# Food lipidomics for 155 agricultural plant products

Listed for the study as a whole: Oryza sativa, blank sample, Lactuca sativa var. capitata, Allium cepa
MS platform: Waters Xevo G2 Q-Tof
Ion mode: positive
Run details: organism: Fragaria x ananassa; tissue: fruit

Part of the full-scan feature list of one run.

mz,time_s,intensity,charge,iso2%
520.326,112,2.2e2,-,-
149.934,113,5.4e2,-,-
207.151,113,2.6e2,-,-
171.145,114,6.3e2,-,-
203.176,114,2.6e2,-,-
564.443,114,4.5e2,-,-
525.394,114,2.5e2,-,-
577.443,114,2.5e2,-,-
149.930,115,9.1e2,-,-
578.458,115,5.4e2,-,-
190.956,115,6.5e2,-,-
196.996,115,4.0e2,-,-
454.296,115,4.0e2,-,-
522.357,115,3.6e2,-,-
155.969,115,2.4e2,-,-
606.464,116,3.6e2,-,-
353.268,117,4.6e2,-,-
281.237,117,2.8e2,-,-
197.005,117,2.8e2,-,-
199.165,117,5.1e2,-,-
169.137,117,2.4e2,-,-
541.383,118,5.7e2,-,-
155.973,118,2.4e2,-,-
149.021,118,5.7e2,-,-
279.165,118,3.0e2,-,-
185.116,118,3.0e2,-,-
550.421,118,2.5e2,-,-
353.276,119,3.1e2,-,-
142.128,119,2.4e2,-,-
170.128,119,5.9e2,-,-
147.936,120,3.4e2,-,-
234.048,120,2.8e2,-,-
197.000,120,3.1e2,-,-
149.025,120,7.1e2,-,-
147.927,120,4.3e2,-,-
151.122,121,2.5e2,-,-
147.931,121,8.2e2,-,-
275.259,121,3.8e2,-,-
114.092,121,3.5e2,-,-
111.115,121,2.4e2,-,-
